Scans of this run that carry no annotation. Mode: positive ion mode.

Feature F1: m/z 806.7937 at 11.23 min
184.0732 -- 662;
257.2470 -- 229;
505.4930 -- 306;
507.5099 -- 1978;
521.4503 -- 311;
533.5270 -- 6416;
535.4661 -- 178;
535.5408 -- 6255;
549.5549 -- 194;
561.5627 -- 1835;
563.5726 -- 498;
691.6473 -- 802;
789.7934 -- 280;
806.7899 -- 10000

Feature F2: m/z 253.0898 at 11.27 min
59.0633 -- 4731;
88.9384 -- 267;
114.9530 -- 313;
116.9685 -- 7920;
134.9787 -- 680;
150.9553 -- 125;
152.9894 -- 281;
193.0030 -- 197;
195.0365 -- 10000;
253.0891 -- 1042

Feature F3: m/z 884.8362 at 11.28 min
184.0731 -- 186;
263.2339 -- 86;
535.5457 -- 688;
559.5433 -- 174;
561.5605 -- 303;
585.5557 -- 1115;
587.5749 -- 4485;
589.5920 -- 486;
611.5724 -- 172;
613.5945 -- 118;
867.7278 -- 72;
867.8170 -- 1376;
869.7944 -- 108;
884.8345 -- 10000

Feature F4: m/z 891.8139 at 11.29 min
575.4999 -- 890;
576.5037 -- 1465;
590.5549 -- 1073;
591.5683 -- 4958;
592.5712 -- 10000;
593.5831 -- 3416;
594.5870 -- 6816;
603.5314 -- 686;
604.5353 -- 1335;
617.5833 -- 1846;
618.5875 -- 4409;
619.5985 -- 782;
620.6031 -- 1798;
874.8267 -- 2394

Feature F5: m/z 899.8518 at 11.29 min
59.0630 -- 196;
184.0716 -- 394;
263.2369 -- 289;
599.5001 -- 3332;
600.5047 -- 7109;
601.5157 -- 5501;
602.5187 -- 10000;
603.5323 -- 381;
604.5339 -- 555;
617.5811 -- 262;
619.5966 -- 435;
864.7458 -- 495;
882.7548 -- 4732

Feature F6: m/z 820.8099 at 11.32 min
519.5135 -- 328;
521.4553 -- 559;
521.5264 -- 2988;
523.4685 -- 404;
535.5394 -- 356;
547.4738 -- 828;
547.5404 -- 4778;
549.4844 -- 949;
549.5583 -- 3352;
561.5565 -- 479;
563.5744 -- 327;
575.5000 -- 687;
575.5710 -- 720;
820.8033 -- 10000

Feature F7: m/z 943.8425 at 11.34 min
59.0630 -- 611;
363.3625 -- 144;
601.5167 -- 1105;
602.5154 -- 1913;
620.6036 -- 142;
628.5405 -- 152;
643.6003 -- 3083;
644.6019 -- 7202;
645.6157 -- 4662;
646.6186 -- 10000;
670.6113 -- 120;
672.6287 -- 226;
844.6799 -- 201;
926.8551 -- 4186

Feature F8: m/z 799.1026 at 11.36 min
217.0185 -- 6416;
393.0381 -- 313;
411.0472 -- 10000;
587.0634 -- 443;
605.0746 -- 3582;
781.0909 -- 146;
799.1007 -- 2119

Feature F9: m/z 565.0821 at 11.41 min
116.9683 -- 296;
184.8528 -- 107;
195.0357 -- 2590;
268.9498 -- 232;
295.0000 -- 116;
310.9962 -- 537;
329.0077 -- 1205;
353.0434 -- 326;
371.0548 -- 10000;
565.0865 -- 820

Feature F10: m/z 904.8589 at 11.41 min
265.2540 -- 158;
577.5157 -- 337;
589.5150 -- 168;
602.5224 -- 269;
603.5331 -- 5226;
604.5372 -- 3298;
605.5463 -- 10000;
606.5513 -- 247;
607.5845 -- 985;
617.5814 -- 236;
619.6008 -- 335;
631.5731 -- 521;
846.6842 -- 121;
887.8070 -- 558

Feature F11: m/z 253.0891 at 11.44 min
59.0633 -- 4597;
88.9382 -- 292;
114.9534 -- 309;
116.9687 -- 7798;
134.9789 -- 690;
150.9550 -- 105;
152.9899 -- 244;
193.0020 -- 200;
195.0366 -- 10000;
253.0889 -- 938

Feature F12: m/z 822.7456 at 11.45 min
493.4937 -- 323;
507.5070 -- 424;
521.5239 -- 302;
523.4736 -- 1981;
535.5437 -- 590;
549.4868 -- 3965;
549.5559 -- 7339;
551.5029 -- 1832;
563.5750 -- 475;
576.5107 -- 186;
577.5131 -- 1981;
577.5957 -- 361;
805.7134 -- 220;
822.7460 -- 10000

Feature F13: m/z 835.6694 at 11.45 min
506.5020 -- 236;
533.5332 -- 304;
534.5361 -- 426;
535.5440 -- 5583;
536.5485 -- 10000;
561.5592 -- 4860;
562.5632 -- 9753;
563.5777 -- 914;
564.5778 -- 2391;
576.5872 -- 263;
652.6014 -- 653;
776.5902 -- 1149;
818.8015 -- 683;
835.6656 -- 5749

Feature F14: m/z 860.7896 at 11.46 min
265.2533 -- 179;
531.5165 -- 114;
533.5268 -- 578;
559.5447 -- 515;
561.5593 -- 10000;
563.5756 -- 2913;
575.5754 -- 150;
587.5757 -- 1475;
589.5910 -- 2434;
675.6276 -- 150;
843.8161 -- 579

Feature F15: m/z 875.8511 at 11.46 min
59.0633 -- 430;
575.5018 -- 5094;
575.5724 -- 521;
576.5050 -- 10000;
576.5779 -- 1123;
577.5150 -- 3167;
578.5205 -- 5609;
593.5893 -- 363;
601.5167 -- 3488;
602.5207 -- 7279;
603.5274 -- 1540;
604.5335 -- 2897;
690.6456 -- 2564;
858.7562 -- 1385

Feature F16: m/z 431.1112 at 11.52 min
116.9685 -- 1578;
134.9796 -- 264;
152.9892 -- 101;
195.0361 -- 6953;
237.0829 -- 10000;
431.1102 -- 701

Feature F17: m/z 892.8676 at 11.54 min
551.5022 -- 138;
563.5385 -- 183;
565.5546 -- 167;
577.5166 -- 2114;
591.5673 -- 1179;
593.5840 -- 10000;
605.5460 -- 380;
619.6000 -- 8916;
621.6102 -- 471;
647.6274 -- 155;
833.6019 -- 101;
875.8382 -- 1641;
892.8600 -- 5640

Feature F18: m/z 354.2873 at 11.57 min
59.0502 -- 626;
87.0452 -- 515;
103.0757 -- 3721;
119.0728 -- 277;
163.1318 -- 587;
163.1411 -- 325;
175.1324 -- 3130;
233.9831 -- 389;
273.2583 -- 330;
319.2582 -- 389;
337.2216 -- 233;
337.2566 -- 800;
337.2859 -- 334;
354.2821 -- 10000

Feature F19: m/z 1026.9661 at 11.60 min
100.1124 -- 1839;
195.0355 -- 8641;
196.0398 -- 1232;
573.4847 -- 1115;
599.5038 -- 2451;
601.5159 -- 5103;
627.5397 -- 1200;
727.6584 -- 6705;
729.6710 -- 10000;
755.6879 -- 1708;
832.6954 -- 1220;
941.8331 -- 1456;
968.8713 -- 2256;
1009.9170 -- 4209

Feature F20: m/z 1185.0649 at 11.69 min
575.5049 -- 157;
577.5176 -- 183;
601.5182 -- 1000;
603.5339 -- 2191;
605.5488 -- 1037;
629.5554 -- 115;
631.5635 -- 143;
883.7725 -- 977;
885.7891 -- 2482;
887.8035 -- 271;
911.8021 -- 402;
993.8906 -- 95;
1168.0427 -- 434;
1185.0681 -- 10000

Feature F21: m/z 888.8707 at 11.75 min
533.5288 -- 673;
547.5445 -- 314;
559.5438 -- 278;
561.5597 -- 819;
587.5742 -- 307;
589.5170 -- 486;
589.5906 -- 8237;
591.6030 -- 1004;
603.5328 -- 267;
603.6069 -- 342;
615.6069 -- 261;
617.6217 -- 3420;
871.8450 -- 536;
888.8707 -- 10000

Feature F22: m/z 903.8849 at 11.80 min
265.2527 -- 157;
339.2891 -- 106;
601.5170 -- 399;
602.5207 -- 896;
603.5334 -- 5365;
604.5367 -- 10000;
605.5469 -- 457;
606.5491 -- 755;
845.6830 -- 229;
886.7906 -- 649;
900.8985 -- 111

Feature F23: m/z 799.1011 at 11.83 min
217.0179 -- 6279;
393.0398 -- 365;
411.0464 -- 10000;
587.0618 -- 459;
605.0740 -- 2991;
799.0992 -- 1823

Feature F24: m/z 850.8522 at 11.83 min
521.5267 -- 416;
535.5455 -- 450;
549.4847 -- 308;
549.5596 -- 699;
550.4962 -- 366;
551.5017 -- 4587;
563.5773 -- 623;
576.5092 -- 644;
577.5178 -- 10000;
577.5908 -- 1987;
578.5200 -- 187;
579.5305 -- 443;
591.6058 -- 587;
833.7639 -- 163

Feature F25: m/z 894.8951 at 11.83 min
146.9818 -- 527;
184.0738 -- 475;
537.5214 -- 444;
551.5043 -- 412;
565.5586 -- 675;
579.5364 -- 894;
593.5859 -- 3147;
621.6147 -- 9606;
689.6400 -- 1310;
711.6246 -- 5546;
835.6106 -- 10000;
877.7274 -- 565;
877.8485 -- 1136;
894.8911 -- 2229

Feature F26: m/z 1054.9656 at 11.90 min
195.0360 -- 1689;
196.0414 -- 219;
573.4870 -- 580;
601.5165 -- 873;
755.6922 -- 892;
757.7038 -- 1661;
781.7031 -- 128;
783.7223 -- 523;
860.6973 -- 161;
969.8737 -- 130;
996.8950 -- 265;
1037.9469 -- 616;
1051.5731 -- 172;
1054.9677 -- 10000

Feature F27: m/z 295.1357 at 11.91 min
59.0632 -- 130;
114.9525 -- 149;
116.9685 -- 5645;
134.9787 -- 683;
152.9884 -- 244;
195.0362 -- 10000;
196.0407 -- 369;
237.0835 -- 9634;
295.1367 -- 374

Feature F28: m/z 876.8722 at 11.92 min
533.5264 -- 414;
547.5444 -- 397;
575.5023 -- 746;
576.5066 -- 642;
577.5173 -- 10000;
577.5878 -- 703;
578.5233 -- 373;
579.5292 -- 649;
602.5195 -- 419;
603.5331 -- 6363;
605.5444 -- 376;
605.6227 -- 1575;
691.6499 -- 269;
859.7693 -- 415

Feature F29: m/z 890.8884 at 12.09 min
533.5302 -- 774;
547.5449 -- 1093;
561.5599 -- 2134;
575.5775 -- 568;
589.5885 -- 575;
591.5341 -- 862;
591.6047 -- 3564;
603.5315 -- 552;
603.6027 -- 310;
605.6246 -- 613;
617.6245 -- 738;
619.6367 -- 3755;
873.8632 -- 301;
890.8844 -- 10000

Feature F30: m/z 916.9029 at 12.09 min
59.0629 -- 1151;
559.5397 -- 582;
561.5576 -- 1319;
573.5614 -- 782;
575.5728 -- 580;
587.5765 -- 663;
589.5933 -- 691;
617.5472 -- 860;
617.6216 -- 4232;
619.6385 -- 487;
645.6521 -- 3126;
858.6838 -- 655;
899.8731 -- 510;
916.8991 -- 10000

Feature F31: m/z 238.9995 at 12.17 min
59.0545 -- 450;
77.0396 -- 428;
80.9495 -- 662;
88.9386 -- 673;
105.0327 -- 2040;
114.9495 -- 524;
116.9680 -- 6201;
117.9707 -- 2244;
163.0748 -- 3052;
180.9811 -- 606;
195.0362 -- 734;
196.0387 -- 2314;
197.0419 -- 5127;
239.0003 -- 10000

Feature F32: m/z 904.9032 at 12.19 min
547.5417 -- 439;
561.5586 -- 1380;
575.5750 -- 1281;
577.5155 -- 361;
589.5863 -- 415;
603.5327 -- 5114;
604.5358 -- 4202;
605.5452 -- 10000;
605.6194 -- 1910;
607.5562 -- 414;
617.6195 -- 429;
631.6343 -- 368;
633.6531 -- 801;
887.7979 -- 541

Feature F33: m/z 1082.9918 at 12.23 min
195.0354 -- 162;
573.4893 -- 481;
587.5010 -- 92;
601.5189 -- 1259;
783.7218 -- 1378;
785.7360 -- 1694;
797.7389 -- 105;
811.7548 -- 676;
1065.9788 -- 487;
1083.0013 -- 10000

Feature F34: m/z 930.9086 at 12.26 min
184.0733 -- 886;
573.5615 -- 688;
575.5752 -- 1057;
587.5753 -- 907;
589.5911 -- 626;
603.5325 -- 2746;
631.5634 -- 4853;
631.6372 -- 2445;
633.5776 -- 605;
645.6494 -- 492;
659.6690 -- 1652;
872.7036 -- 10000;
913.8961 -- 585;
930.9147 -- 7631

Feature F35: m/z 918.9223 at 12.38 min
59.0632 -- 965;
561.5583 -- 2076;
563.5718 -- 513;
575.5763 -- 3990;
589.5879 -- 2706;
603.6017 -- 409;
617.6204 -- 492;
619.6372 -- 3474;
631.6341 -- 596;
645.6508 -- 682;
647.6696 -- 830;
831.5826 -- 1080;
901.8890 -- 517;
918.9137 -- 10000

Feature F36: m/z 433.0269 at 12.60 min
116.9669 -- 853;
195.0368 -- 2905;
196.0408 -- 947;
197.0412 -- 779;
217.0180 -- 1559;
237.0844 -- 1549;
238.0862 -- 1847;
238.9995 -- 10000;
239.0874 -- 2252;
268.9957 -- 896;
314.9848 -- 1031;
345.0540 -- 902;
372.9542 -- 586;
433.0291 -- 4131

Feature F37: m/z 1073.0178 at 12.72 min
549.4864 -- 575;
577.5169 -- 1279;
603.5320 -- 282;
687.6247 -- 111;
689.6443 -- 63;
771.7199 -- 87;
773.7325 -- 2441;
775.7476 -- 60;
799.7496 -- 1827;
801.7623 -- 406;
827.7868 -- 307;
878.7189 -- 151;
1055.9890 -- 142;
1073.0154 -- 10000

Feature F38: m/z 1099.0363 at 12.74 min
575.5009 -- 1040;
577.5184 -- 69;
603.5319 -- 1213;
797.7365 -- 115;
799.7498 -- 2866;
801.7657 -- 712;
825.7645 -- 873;
827.7811 -- 615;
1082.0034 -- 305;
1095.5006 -- 64;
1099.0300 -- 10000

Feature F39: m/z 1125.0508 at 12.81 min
489.5007 -- 52;
573.4851 -- 58;
601.5171 -- 1892;
603.5312 -- 82;
825.7659 -- 2373;
827.7814 -- 1970;
853.7972 -- 79;
1090.0083 -- 67;
1108.0194 -- 609;
1121.4315 -- 88;
1125.0450 -- 10000

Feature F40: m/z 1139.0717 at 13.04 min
502.2870 -- 92;
601.5174 -- 1471;
615.5332 -- 53;
752.5602 -- 66;
825.7684 -- 52;
839.7830 -- 1776;
841.8002 -- 1655;
1104.0269 -- 60;
1122.0361 -- 459;
1139.0642 -- 10000

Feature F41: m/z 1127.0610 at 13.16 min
489.5015 -- 55;
575.5005 -- 105;
603.5316 -- 2135;
825.7633 -- 107;
827.7802 -- 4282;
829.7941 -- 121;
853.7979 -- 83;
855.8135 -- 86;
1110.0333 -- 272;
1123.4301 -- 68;
1127.0603 -- 10000

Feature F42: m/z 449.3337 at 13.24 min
59.0624 -- 10000;
116.9693 -- 1503;
195.0362 -- 5303;
196.0405 -- 1080;
197.0393 -- 1929;
272.9659 -- 1249;
278.9956 -- 928;
283.1545 -- 1039;
368.3357 -- 1688;
386.3376 -- 1122;
386.3491 -- 1730;
389.2473 -- 975;
391.0633 -- 1038;
449.3387 -- 9883

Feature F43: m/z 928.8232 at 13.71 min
184.0731 -- 516;
601.5208 -- 1033;
603.5362 -- 417;
629.5499 -- 1827;
631.5664 -- 925;
734.5701 -- 748;
782.5590 -- 235;
817.5090 -- 105;
831.5214 -- 106;
841.5565 -- 142;
868.6005 -- 205;
870.6885 -- 1497;
911.8057 -- 266;
928.8190 -- 10000

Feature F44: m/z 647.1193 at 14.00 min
217.0187 -- 4866;
259.0650 -- 9004;
411.0474 -- 1652;
453.0931 -- 10000;
586.8755 -- 126;
628.9897 -- 130;
647.1111 -- 629

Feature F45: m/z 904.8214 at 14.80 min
577.5128 -- 124;
602.5246 -- 88;
603.5325 -- 2222;
604.5360 -- 1758;
605.5448 -- 4878;
606.5474 -- 140;
607.5591 -- 189;
627.5327 -- 90;
631.5637 -- 142;
817.5594 -- 187;
846.6808 -- 173;
887.8040 -- 244;
901.9014 -- 68;
904.8240 -- 10000

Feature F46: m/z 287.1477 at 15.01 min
59.0631 -- 4658;
106.9661 -- 2490;
113.0615 -- 5868;
116.9683 -- 10000;
146.9110 -- 3674;
166.9872 -- 3011;
193.0008 -- 2483;
195.0023 -- 3038;
227.0405 -- 6321;
252.2042 -- 5675;
252.9697 -- 2965;
270.2130 -- 6900;
270.2545 -- 2555;
270.2782 -- 8558

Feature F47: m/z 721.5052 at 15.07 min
59.0636 -- 328;
184.0723 -- 171;
605.5635 -- 89;
606.5510 -- 5146;
617.2382 -- 149;
623.4969 -- 90;
721.5001 -- 10000

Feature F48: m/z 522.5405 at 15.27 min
72.0819 -- 74;
195.0366 -- 82;
298.3410 -- 108;
325.1169 -- 66;
328.3234 -- 55;
433.4291 -- 67;
434.4333 -- 1974;
448.4484 -- 133;
451.4592 -- 232;
505.3055 -- 82;
505.5076 -- 1812;
520.9515 -- 88;
522.5330 -- 10000

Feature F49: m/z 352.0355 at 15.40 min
59.0612 -- 186;
146.8736 -- 1526;
148.8894 -- 2390;
190.9357 -- 138;
195.0366 -- 419;
232.9194 -- 522;
232.9830 -- 10000;
237.0854 -- 116;
250.9941 -- 1479;
291.9719 -- 171;
292.0214 -- 784;
293.0027 -- 7334;
311.0146 -- 853;
352.0401 -- 2002

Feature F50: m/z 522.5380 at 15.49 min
72.0825 -- 78;
184.0742 -- 51;
195.0349 -- 68;
372.9745 -- 69;
434.4339 -- 2450;
448.4559 -- 163;
451.4609 -- 295;
505.5069 -- 1605;
520.8671 -- 60;
520.8976 -- 77;
522.5334 -- 10000

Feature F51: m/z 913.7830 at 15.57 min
59.0626 -- 4068;
543.3114 -- 1313;
544.3112 -- 2400;
561.3231 -- 870;
659.9885 -- 1133;
719.5685 -- 1643;
728.6084 -- 926;
826.5683 -- 10000;
850.4753 -- 1786;
850.5026 -- 1644;
853.4962 -- 1145;
853.5650 -- 2219;
853.7871 -- 1288;
910.7387 -- 739

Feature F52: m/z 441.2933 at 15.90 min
59.0630 -- 428;
195.0371 -- 326;
217.0195 -- 561;
247.1000 -- 358;
260.9579 -- 367;
320.9624 -- 357;
321.2090 -- 510;
352.3540 -- 363;
353.3601 -- 1133;
380.9515 -- 1010;
381.0142 -- 1266;
383.3090 -- 913;
424.4313 -- 914;
441.2973 -- 10000

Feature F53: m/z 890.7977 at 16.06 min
59.0631 -- 390;
463.2161 -- 150;
577.5272 -- 287;
591.5370 -- 1211;
603.5306 -- 562;
605.5411 -- 147;
617.5416 -- 124;
705.6588 -- 635;
783.5644 -- 223;
803.5522 -- 2215;
808.5884 -- 226;
830.4963 -- 272;
831.5871 -- 316;
890.8030 -- 10000

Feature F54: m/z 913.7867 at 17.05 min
59.0627 -- 536;
217.0165 -- 65;
543.3175 -- 439;
544.3154 -- 258;
561.3165 -- 79;
631.3347 -- 83;
826.5707 -- 2322;
828.5571 -- 127;
850.4766 -- 516;
850.5213 -- 242;
851.6165 -- 65;
853.5038 -- 65;
853.5739 -- 129;
913.7979 -- 10000

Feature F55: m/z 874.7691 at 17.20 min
184.0730 -- 583;
185.0763 -- 139;
575.5012 -- 1807;
577.5156 -- 1022;
601.5170 -- 1083;
603.5341 -- 530;
689.6407 -- 10000;
857.7583 -- 203;
874.7810 -- 4111

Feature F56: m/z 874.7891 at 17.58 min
184.0732 -- 565;
185.0768 -- 120;
575.5025 -- 1437;
577.5162 -- 803;
601.5177 -- 956;
603.5322 -- 402;
689.6409 -- 10000;
857.7544 -- 164;
874.7772 -- 3643

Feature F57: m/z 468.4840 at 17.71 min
72.0833 -- 132;
260.0087 -- 51;
323.3126 -- 107;
380.3880 -- 3767;
394.3907 -- 204;
397.4138 -- 369;
451.4619 -- 1995;
468.4872 -- 10000

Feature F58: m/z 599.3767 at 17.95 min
89.0611 -- 645;
133.0853 -- 1016;
175.0962 -- 161;
177.1128 -- 690;
221.1391 -- 454;
243.1522 -- 152;
265.1651 -- 216;
353.2164 -- 173;
518.3239 -- 228;
529.3170 -- 137;
582.3471 -- 535;
590.8655 -- 2502;
597.4685 -- 132;
599.3792 -- 10000

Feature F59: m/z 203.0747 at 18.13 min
82.9987 -- 10000;
95.0615 -- 615;
101.0091 -- 9165;
111.0059 -- 1390;
125.0660 -- 556;
125.0737 -- 1176;
143.0181 -- 4849;
143.0557 -- 7661;
155.0811 -- 1428;
161.0654 -- 1019;
167.0858 -- 1088;
168.1080 -- 620;
173.1106 -- 1132;
185.0913 -- 989

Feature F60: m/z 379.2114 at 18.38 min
149.0223 -- 508;
154.9344 -- 1046;
172.9438 -- 983;
196.9445 -- 1101;
214.9540 -- 10000;
216.9518 -- 972;
232.9632 -- 684;
256.9651 -- 2974;
256.9996 -- 1245;
257.9663 -- 750;
258.9637 -- 4768;
275.0063 -- 646;
318.9472 -- 809;
318.9928 -- 1217

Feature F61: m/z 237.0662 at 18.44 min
88.9371 -- 615;
92.9335 -- 114;
98.9763 -- 1821;
114.9531 -- 456;
116.9682 -- 10000;
134.9782 -- 720;
152.9884 -- 306;
158.9968 -- 1237;
159.0325 -- 643;
177.0059 -- 113;
195.0358 -- 8398;
219.0548 -- 291

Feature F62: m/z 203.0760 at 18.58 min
82.9987 -- 10000;
95.0607 -- 455;
96.0674 -- 640;
101.0087 -- 9170;
111.0040 -- 1039;
119.0193 -- 523;
125.0703 -- 909;
143.0188 -- 3679;
143.0550 -- 7012;
155.0807 -- 929;
161.0665 -- 812;
167.0808 -- 1223;
185.0957 -- 1069;
203.0745 -- 1139

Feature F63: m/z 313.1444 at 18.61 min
59.0626 -- 1362;
65.0370 -- 394;
81.0743 -- 402;
91.0558 -- 8657;
98.9759 -- 486;
118.0861 -- 349;
119.0873 -- 640;
121.0330 -- 430;
149.0242 -- 10000;
205.0858 -- 2639;
271.9402 -- 483;
271.9462 -- 460;
296.2293 -- 721;
313.1432 -- 2124

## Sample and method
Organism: Mus musculus
Study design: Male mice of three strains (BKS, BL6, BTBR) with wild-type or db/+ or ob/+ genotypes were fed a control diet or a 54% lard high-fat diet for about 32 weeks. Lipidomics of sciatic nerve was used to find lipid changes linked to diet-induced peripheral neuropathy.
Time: 36 weeks of age
Treatment: high-fat diet (54% kcal lard)
Method: QTOF positive mode
Strain: BKS (C57BLKS/J)
Genotype: db/+ heterozygote
Material: sciatic nerve
Study: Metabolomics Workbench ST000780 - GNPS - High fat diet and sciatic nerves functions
